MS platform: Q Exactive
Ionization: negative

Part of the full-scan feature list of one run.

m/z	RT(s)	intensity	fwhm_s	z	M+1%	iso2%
294.984	645	1.3e5	14	-	-	-
143.035	645	6.5e4	23	-	-	-
175.038	645	6.4e4	6	-	-	-
159.030	645	6.0e4	17	-	-	-
411.060	645	5.0e4	11	-	-	-
289.038	647	5.6e4	9	-	-	-
365.054	647	5.2e5	8	1	13	-
382.064	647	2.6e5	12	-	-	-
239.078	647	2.0e5	14	-	-	-
353.037	647	1.9e5	12	-	-	-
198.986	647	1.7e5	14	-	-	-
376.022	647	1.6e5	14	-	-	-
334.060	647	1.6e5	12	-	-	-
133.009	647	1.6e5	9	-	-	-
125.025	647	1.5e5	17	-	-	-
394.032	647	1.4e5	14	-	-	-
480.983	647	1.4e5	17	-	-	-
364.058	647	1.2e5	9	-	-	-
102.020	647	9.8e4	26	-	-	-
320.068	647	9.2e4	6	-	-	-
215.033	647	9.1e4	11	-	-	-
367.106	647	8.9e4	8	-	-	-
277.033	647	7.5e4	6	-	-	-
179.120	647	7.2e4	12	-	-	-
405.049	647	7.1e4	32	-	-	-
216.929	647	7.1e4	12	-	-	-
442.074	647	7.0e4	40	-	-	-
293.052	647	6.7e4	14	-	-	-
314.966	647	6.4e4	3	-	-	-
375.020	647	5.4e4	9	-	-	-
394.044	647	5.0e4	15	-	-	-
324.066	647	4.8e4	23	-	-	-
424.064	647	4.7e4	6	-	-	-
360.027	648	6.0e5	12	-	-	-
395.029	648	5.6e5	15	1	15	4
377.018	648	5.5e5	15	1	15	5
321.064	648	3.9e5	6	1	10	-
333.028	648	3.9e5	10	1	10	-
206.031	648	2.9e5	14	-	-	-
78.959	648	1.8e5	9	-	-	-
174.005	648	1.1e5	11	-	-	-
320.031	648	8.7e4	15	-	-	-
236.042	648	7.7e4	10	-	-	-
365.018	648	7.1e4	13	-	-	-
142.015	648	6.6e4	27	-	-	-
276.041	648	5.8e4	9	-	-	-
160.026	648	5.8e4	14	-	-	-
235.992	648	4.9e4	9	-	-	-
90.028	648	4.8e4	12	-	-	-
250.973	648	4.8e4	9	-	-	-
247.027	648	4.6e4	9	-	-	-
404.054	648	4.4e4	6	-	-	-
123.009	648	4.2e4	20	-	-	-
316.037	650	4.7e5	10	-	-	-
321.028	650	3.0e5	15	1	8	-
277.038	650	1.8e5	12	-	-	-
305.033	650	9.4e4	9	-	-	-
332.032	650	8.0e4	9	-	-	-
392.028	650	6.7e4	8	-	-	-
463.073	650	4.1e4	11	-	-	-
127.004	650	4.4e5	8	-	-	-
318.016	650	3.5e5	9	-	-	-
274.026	650	2.0e5	8	1	9	31
236.988	650	1.5e5	10	-	-	-
348.039	650	8.3e4	11	-	-	-
369.032	650	8.0e4	12	-	-	-
296.964	650	7.6e4	9	-	-	-
222.063	650	7.5e4	8	-	-	-
174.966	650	7.3e4	6	-	-	-
502.952	650	6.5e4	15	1	23	-
176.936	650	5.9e4	14	-	-	-
280.978	650	5.8e4	8	-	-	-
376.999	650	5.7e4	9	-	-	-
383.067	650	5.3e4	11	-	-	-
337.083	650	4.8e4	8	-	-	-
125.036	650	4.7e4	20	-	-	-
178.995	650	4.2e4	8	-	-	-
308.993	651	1.1e5	8	-	-	-
331.031	651	6.4e4	21	-	-	-
224.979	651	5.2e4	11	-	-	-
71.014	651	5.6e5	21	-	-	-
133.020	651	3.0e5	11	-	-	-
133.009	651	2.6e5	12	-	-	-
83.014	651	2.3e5	28	-	-	-
132.972	651	1.6e5	6	-	-	-
175.019	651	1.2e5	11	-	-	-
112.004	651	7.0e4	11	-	-	-
127.040	651	6.9e4	45	-	-	-
194.947	651	6.4e4	14	-	-	-
445.054	651	5.9e4	12	-	-	-
174.947	651	5.6e4	15	-	-	-
139.004	651	5.2e4	33	-	-	-
407.009	651	5.1e4	8	-	-	-
315.017	651	4.3e4	12	-	-	-
273.002	651	4.3e4	14	-	-	-
398.980	651	4.1e4	6	-	-	-
140.036	651	4.1e4	9	-	-	-
133.010	653	2.4e5	6	-	-	-
133.055	653	2.1e5	12	-	-	-
362.006	653	2.0e5	12	-	-	-
